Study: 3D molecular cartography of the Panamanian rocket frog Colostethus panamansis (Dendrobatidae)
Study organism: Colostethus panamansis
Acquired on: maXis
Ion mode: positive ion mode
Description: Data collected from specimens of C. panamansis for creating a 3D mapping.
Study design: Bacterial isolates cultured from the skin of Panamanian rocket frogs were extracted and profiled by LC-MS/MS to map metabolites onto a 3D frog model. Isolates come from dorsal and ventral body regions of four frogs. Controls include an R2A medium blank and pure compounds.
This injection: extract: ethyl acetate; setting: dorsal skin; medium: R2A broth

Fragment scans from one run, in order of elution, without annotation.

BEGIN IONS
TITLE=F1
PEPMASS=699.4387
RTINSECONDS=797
175.1289 15
179.0656 16
217.1309 10
223.0795 10
224.0605 10
245.0732 10
251.1200 11
266.9933 10
267.1279 10
287.1956 40
299.0577 15
311.2975 19
316.9962 23
318.9854 12
319.1971 10
355.0703 37
359.0240 13
371.1055 17
373.0763 13
382.3006 11
427.2545 62
429.2452 12
443.2561 10
455.2592 12
457.2589 27
555.4617 14
584.2762 10
642.4585 11
667.4775 19
668.4739 10
669.4775 100
670.4806 58
671.4751 22
697.0715 14
697.3306 11
697.4722 47
END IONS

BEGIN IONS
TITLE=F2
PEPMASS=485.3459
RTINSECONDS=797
123.0487 50
125.0569 68
126.1374 50
163.0462 41
163.1547 45
169.0987 41
191.1780 61
195.0643 42
209.0774 67
216.2154 51
223.0958 43
235.0919 45
251.1230 57
259.1107 56
273.0107 78
275.1696 50
279.1108 46
298.1837 44
315.2171 64
317.0071 54
319.1473 100
361.0076 46
420.1878 44
423.3333 50
430.2429 53
443.4028 41
482.2684 44
482.3351 46
483.2172 61
END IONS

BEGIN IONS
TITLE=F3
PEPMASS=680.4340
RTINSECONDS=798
435.2781 9
439.2018 23
440.1988 4
495.2652 96
496.2679 30
497.2707 6
551.3278 100
552.3292 28
553.3342 5
590.4778 9
607.3883 70
608.3937 23
609.3989 6
659.4963 5
663.4532 35
664.4537 14
665.4622 5
677.5045 62
678.5083 41
END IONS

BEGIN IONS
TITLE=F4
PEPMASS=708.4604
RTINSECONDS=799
397.2382 4
439.2034 21
495.2662 42
496.2692 14
551.3295 90
551.4235 4
552.3332 45
553.3306 13
607.3861 100
608.3932 35
609.3858 12
650.1006 4
651.1376 4
663.4506 84
664.4572 24
665.4442 5
706.4791 4
706.5285 5
END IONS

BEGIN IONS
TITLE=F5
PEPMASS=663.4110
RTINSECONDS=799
155.0422 6
156.0482 5
316.9977 5
383.1430 12
405.2693 26
406.2733 9
439.2023 34
440.2108 12
495.2636 100
496.2656 38
551.3272 59
552.3301 25
553.3385 5
607.3892 29
608.3934 19
609.4045 4
646.4604 10
661.4835 5
END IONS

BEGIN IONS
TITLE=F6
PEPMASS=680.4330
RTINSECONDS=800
383.1396 5
439.2008 23
440.2042 7
495.2656 100
496.2690 25
551.3281 93
552.3323 31
553.3336 8
607.3898 71
608.3928 32
609.3972 8
663.4527 46
664.4553 21
665.4611 5
677.5056 28
678.5110 16
END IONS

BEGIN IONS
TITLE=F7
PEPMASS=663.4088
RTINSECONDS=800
363.1757 4
383.1412 8
405.2764 8
406.2715 4
439.2028 42
440.2035 8
495.2654 100
496.2696 39
497.2716 5
551.3278 57
552.3353 16
553.3369 4
607.3917 28
608.3897 7
END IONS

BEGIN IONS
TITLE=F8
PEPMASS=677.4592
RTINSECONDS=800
435.2825 8
439.2054 23
440.2047 4
495.2664 100
496.2719 16
551.2692 4
551.3290 90
552.3286 14
590.4749 8
607.3892 76
608.3926 16
663.4526 45
664.4534 7
675.4947 13
END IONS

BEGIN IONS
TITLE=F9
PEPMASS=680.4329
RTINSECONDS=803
439.2007 24
440.2069 4
495.2641 100
496.2691 25
497.2706 5
551.3263 90
552.3298 32
553.3314 7
607.3891 71
608.3929 28
609.3947 4
663.4518 42
664.4559 19
665.4626 5
677.5059 13
678.5063 7
END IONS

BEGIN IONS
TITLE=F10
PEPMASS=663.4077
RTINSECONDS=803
383.1378 8
405.2740 7
439.1996 32
440.2037 10
495.2625 100
496.2668 25
497.2727 4
551.3274 60
552.3284 20
607.3898 33
608.3915 6
END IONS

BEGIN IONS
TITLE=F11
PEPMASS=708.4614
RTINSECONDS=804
439.1997 18
440.2034 5
495.2641 80
496.2677 18
551.3248 100
552.3309 31
553.3348 5
607.3895 97
608.3960 42
609.3973 5
663.4503 64
664.4525 36
665.4579 9
END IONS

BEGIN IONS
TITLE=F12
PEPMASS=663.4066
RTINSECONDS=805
383.1450 6
405.2708 5
439.2027 31
440.2036 10
495.2648 100
496.2654 21
497.2700 7
551.3271 56
552.3298 25
607.3914 28
608.3932 9
609.3965 5
END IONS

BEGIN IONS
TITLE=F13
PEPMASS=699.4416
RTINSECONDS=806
123.0403 13
157.0301 8
159.0748 11
175.1363 10
223.0719 22
260.0263 8
277.1819 8
284.1554 8
285.0115 14
287.1936 19
299.0566 17
313.6984 10
325.1660 8
355.0688 17
369.0758 8
409.2406 11
413.3212 8
415.3824 8
425.2383 14
427.2547 64
457.2669 11
457.3422 9
467.2014 9
537.2588 10
554.4396 13
587.5418 8
612.4597 11
637.4924 9
667.4532 13
668.4761 12
669.4830 100
670.4900 45
679.4681 8
685.4351 57
697.3939 9
697.4716 45
END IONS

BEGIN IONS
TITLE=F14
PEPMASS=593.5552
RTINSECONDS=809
165.0285 5
171.1354 6
295.1299 4
309.3286 28
310.3116 100
311.3087 20
327.3328 19
328.3379 5
573.2250 6
END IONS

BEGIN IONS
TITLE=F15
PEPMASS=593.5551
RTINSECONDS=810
109.1018 6
171.1340 5
309.3233 22
310.3115 100
311.3140 12
327.3039 4
327.3380 22
328.3352 5
END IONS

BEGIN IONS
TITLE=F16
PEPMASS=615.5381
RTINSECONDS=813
109.0718 78
133.0823 58
136.0996 63
147.1167 83
153.8691 57
155.1518 76
177.0831 47
181.0485 58
182.0891 49
195.1004 69
227.0847 80
265.1439 54
267.1303 49
277.2197 49
326.2675 48
327.1803 54
341.1605 60
351.2119 48
366.1597 57
381.1388 57
429.9736 54
503.4398 54
518.2972 65
555.2495 48
555.4672 52
557.4924 47
559.5090 84
598.0006 51
613.4743 72
613.5049 100
END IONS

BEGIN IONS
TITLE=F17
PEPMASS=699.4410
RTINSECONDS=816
150.0148 49
173.1121 26
199.1310 23
226.0464 28
243.1336 29
251.0981 23
252.0270 24
285.0088 23
287.1941 62
288.1991 22
319.2019 25
333.1361 28
355.0688 78
371.1114 23
381.2275 22
407.2596 28
418.2200 32
425.0771 26
427.2497 100
428.2581 44
457.2653 27
461.1650 24
581.4243 28
640.4886 36
661.5035 26
667.4622 31
668.4672 29
669.4761 100
670.4651 49
670.5079 54
684.5988 24
696.5620 22
697.3332 22
697.3760 23
697.4855 68
697.6144 23
END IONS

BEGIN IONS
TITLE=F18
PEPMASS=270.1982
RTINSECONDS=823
98.0585 5
140.1070 7
167.1177 22
168.1029 47
169.0824 8
207.1490 17
212.1349 6
224.1288 8
225.1609 100
226.1454 23
227.1468 10
END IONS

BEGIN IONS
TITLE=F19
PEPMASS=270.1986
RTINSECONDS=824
98.0615 8
108.0559 4
112.0773 7
124.1141 4
126.0907 5
140.1090 32
141.0892 5
167.1146 17
168.1024 52
169.0966 10
180.1343 5
207.1501 33
208.1533 7
225.1592 100
226.1559 15
227.1488 7
230.1476 5
END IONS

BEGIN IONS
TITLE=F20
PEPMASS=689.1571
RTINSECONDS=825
149.0443 24
167.0558 59
168.0586 14
169.0538 15
221.0857 16
225.0435 43
226.0445 23
227.0416 28
239.0940 63
240.0966 22
241.0939 33
285.0144 19
286.0089 14
287.0059 24
299.0605 38
301.0598 23
341.0122 20
343.0095 19
344.0123 16
355.0729 40
356.0683 26
357.0680 54
358.0642 15
359.0307 65
360.0286 69
361.0278 100
362.0233 28
363.0217 21
419.9963 17
420.9955 16
429.0898 32
430.0905 32
431.0862 92
432.0881 21
685.4517 22
686.4366 30
END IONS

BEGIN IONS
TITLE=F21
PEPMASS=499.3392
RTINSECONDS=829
109.1008 8
119.0778 8
121.1015 7
145.0249 6
156.1256 8
165.0494 6
179.0705 7
195.0659 8
195.1008 6
211.0099 12
213.1491 6
223.0841 10
225.1544 6
227.0294 16
245.0310 6
247.0080 13
271.1628 21
271.2295 9
272.1880 6
273.1806 100
274.1184 6
274.1821 20
279.1694 8
293.1029 9
311.1035 7
323.1213 5
325.2058 7
351.1913 8
384.2092 6
385.1792 5
408.2667 6
463.7669 6
481.9455 9
END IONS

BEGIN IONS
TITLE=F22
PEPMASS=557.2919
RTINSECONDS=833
225.0455 4
271.1689 11
273.1806 100
274.1863 10
499.3717 33
500.3859 13
END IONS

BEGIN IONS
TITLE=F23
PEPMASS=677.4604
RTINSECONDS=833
120.9333 20
164.0804 20
165.0493 17
260.1074 18
273.1805 100
274.1847 31
291.1818 33
311.3170 17
329.1401 24
331.1467 27
349.2542 24
358.1740 21
376.3145 34
399.3790 20
421.2210 25
435.2866 34
495.2593 56
496.2820 28
497.1906 20
499.2136 20
499.3664 47
500.3615 30
518.3573 20
551.3383 28
559.5031 20
590.4711 84
591.4830 48
607.3885 19
615.5848 61
616.5863 66
619.5009 22
659.4974 24
661.5052 21
663.4498 49
674.3511 20
675.4805 36
END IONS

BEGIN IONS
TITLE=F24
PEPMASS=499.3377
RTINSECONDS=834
271.1610 11
273.1794 100
274.1832 17
END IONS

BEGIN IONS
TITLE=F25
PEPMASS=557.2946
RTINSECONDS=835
271.1624 16
273.1796 100
274.1831 13
499.3734 29
500.3789 14
END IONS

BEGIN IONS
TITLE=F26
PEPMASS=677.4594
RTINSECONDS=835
107.0469 23
107.0774 22
129.0912 24
135.0795 24
164.1079 22
213.2690 21
273.1831 67
274.1758 38
281.1298 21
317.2092 23
348.2491 32
351.0122 22
373.2931 22
376.3233 25
377.2425 23
435.2812 55
436.2962 25
451.2180 22
465.2861 27
495.2143 21
495.2661 82
499.3720 39
551.3166 34
552.3173 22
559.5240 21
560.3111 26
590.4697 100
607.3929 32
614.5535 27
615.5755 64
616.5853 90
617.5855 31
619.5073 52
659.5172 26
675.4291 35
675.4865 92
END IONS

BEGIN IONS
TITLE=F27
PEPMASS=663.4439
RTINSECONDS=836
123.0373 36
139.0688 39
155.0465 40
159.1378 49
164.9982 34
166.0975 44
195.0591 44
195.2020 40
206.1398 45
237.1125 44
261.2148 35
296.1616 43
325.1572 37
361.1250 46
405.2668 90
411.1223 42
421.2715 46
422.2723 64
423.2170 53
431.3113 43
439.2372 50
491.2679 61
495.4330 38
499.3635 43
511.1747 40
535.2717 56
551.3428 37
576.4489 53
597.5184 39
599.5352 42
602.9922 58
615.2731 42
630.4736 36
646.4641 100
661.4860 65
661.5308 80
END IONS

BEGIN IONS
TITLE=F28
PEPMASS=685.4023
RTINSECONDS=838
121.0634 58
169.2005 31
175.0565 41
181.0857 58
209.0812 41
211.0914 36
221.1294 36
223.0645 51
251.1160 32
251.1533 32
254.8345 39
273.1774 80
294.2443 30
306.1136 36
309.1306 39
309.2574 43
321.1616 41
342.0130 39
359.0231 47
359.2696 36
364.0819 31
381.2668 31
413.2431 73
427.2652 59
428.2693 47
429.2542 34
430.0865 49
443.2485 39
445.2751 37
499.3723 99
553.3378 31
625.4651 33
655.4567 100
660.4379 43
667.4808 31
682.3308 41
END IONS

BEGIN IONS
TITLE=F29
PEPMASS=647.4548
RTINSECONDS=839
101.0722 13
142.9023 14
155.0456 20
156.0472 11
168.0930 12
191.1186 11
213.1629 11
223.1019 15
271.2545 12
273.1231 16
279.1427 13
284.9964 11
301.0533 11
333.1618 13
375.1659 11
388.2465 16
391.2749 11
400.2460 14
405.2673 33
462.1588 11
465.0077 12
497.2553 11
499.3500 12
533.2704 11
545.3765 19
547.4229 11
558.4969 18
578.3300 11
578.5612 11
587.5460 100
588.5344 36
617.3167 12
630.4686 43
631.4821 19
644.5473 12
645.3939 25
END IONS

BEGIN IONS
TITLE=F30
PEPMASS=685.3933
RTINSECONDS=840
102.1031 29
124.0876 39
132.0106 34
133.0627 27
141.0952 26
146.9981 26
161.0173 30
175.0349 30
209.0841 25
217.1176 25
227.0226 32
233.0688 34
233.1771 30
237.1058 50
262.7785 31
279.1619 37
307.1018 32
307.1482 27
336.1620 26
351.1719 27
357.0630 30
411.2270 25
427.2577 100
428.2670 35
439.2068 33
499.3727 99
535.2724 25
569.0233 26
592.2836 46
615.5836 53
625.2834 29
629.5038 30
654.4669 36
655.4783 72
656.4554 32
656.5059 29
END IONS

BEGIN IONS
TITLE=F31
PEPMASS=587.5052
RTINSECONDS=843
123.0454 100
124.0889 50
138.9065 50
140.9732 45
158.9609 34
173.0130 35
192.0790 34
196.8672 38
200.8557 42
207.0530 40
209.0904 49
223.0980 35
234.9329 43
249.1565 39
258.9361 35
265.1025 39
285.1429 48
295.0830 41
297.8571 47
317.1641 44
326.1718 36
327.3048 40
339.0894 34
344.1880 38
355.2520 73
358.0802 35
369.1294 43
381.1100 57
405.2253 47
441.1876 39
465.3693 47
491.0795 39
515.4508 43
518.9952 35
585.4570 66
585.5396 65
END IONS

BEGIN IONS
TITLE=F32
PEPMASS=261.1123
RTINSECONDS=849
123.0419 55
135.1017 80
147.0026 100
154.0804 80
160.1149 55
161.0906 51
167.0726 57
174.0669 59
189.1028 45
192.0625 47
203.0575 55
203.1416 60
205.0395 53
215.1210 71
218.1414 58
220.1671 62
245.0630 53
END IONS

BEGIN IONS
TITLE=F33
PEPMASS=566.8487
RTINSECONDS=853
158.9633 71
226.9512 100
282.2780 11
310.3040 9
END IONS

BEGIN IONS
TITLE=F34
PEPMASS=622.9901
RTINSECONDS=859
103.1237 4
125.9911 6
204.9768 4
245.9382 5
246.9204 5
247.9372 5
269.9364 5
289.9394 6
290.0175 4
290.9272 9
311.9485 5
331.9526 13
351.9595 10
353.9523 8
371.9643 5
373.9591 5
393.9706 22
395.9636 6
396.9516 4
411.9807 4
413.9734 13
414.9658 4
415.9846 9
455.9884 19
475.9955 25
477.9904 38
540.0037 100
541.0085 13
542.0117 5
558.0118 34
559.0189 4
602.0188 7
END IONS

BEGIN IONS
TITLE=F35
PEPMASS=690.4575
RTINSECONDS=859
95.0842 6
123.0411 4
186.0569 4
280.2612 9
549.4868 100
550.4875 27
551.5035 12
END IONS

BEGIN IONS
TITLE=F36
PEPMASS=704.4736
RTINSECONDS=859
155.0898 4
176.0632 4
225.2321 4
233.2255 8
239.2399 11
240.2375 5
294.2743 10
325.2691 6
424.2314 4
449.3042 6
468.1169 4
551.5060 5
561.4881 7
563.5022 100
564.5062 21
565.5116 4
594.9900 4
642.3989 7
695.4020 5
END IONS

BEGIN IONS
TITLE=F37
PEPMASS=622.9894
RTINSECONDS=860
125.9889 5
204.9718 4
267.9462 5
269.9366 5
274.9317 5
285.9500 4
287.9496 10
289.9386 6
329.9569 7
331.9520 9
332.9447 4
333.9472 4
349.9599 4
351.9610 15
352.9454 6
353.9572 6
373.9628 5
393.9706 28
395.9669 8
411.9829 7
413.9740 15
414.9748 4
415.9744 10
455.9880 30
475.9958 33
477.9893 50
496.0024 5
540.0048 100
541.0096 14
558.0157 30
559.0142 7
END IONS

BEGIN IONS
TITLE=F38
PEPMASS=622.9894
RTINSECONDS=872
289.9421 5
291.9356 6
331.9544 11
351.9597 6
353.9507 5
373.9628 6
393.9691 27
395.9665 5
413.9763 16
415.9716 12
455.9883 17
457.9825 5
475.9932 18
477.9892 40
478.9890 6
540.0071 100
541.0112 10
558.0154 29
END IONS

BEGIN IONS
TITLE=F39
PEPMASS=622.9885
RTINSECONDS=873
204.9741 5
269.9365 4
287.9469 5
289.9448 9
290.9264 6
291.9373 4
309.9524 5
329.9565 4
331.9535 17
349.9627 4
351.9587 10
352.9446 5
353.9579 7
373.9635 7
393.9719 21
411.9784 4
413.9773 15
415.9709 13
455.9864 21
457.9869 6
475.9947 22
477.9904 39
478.9934 8
540.0051 100
541.0070 9
558.0153 33
559.0212 5
END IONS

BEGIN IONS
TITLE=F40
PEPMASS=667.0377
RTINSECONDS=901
175.0261 5
367.9457 4
430.1354 4
451.7516 4
458.8520 5
477.9827 5
486.7108 4
499.0889 5
518.8074 6
519.9944 5
525.5324 5
540.0054 10
553.7995 6
582.0101 4
600.7390 4
622.0310 100
622.8206 4
623.0313 22
662.8129 5
END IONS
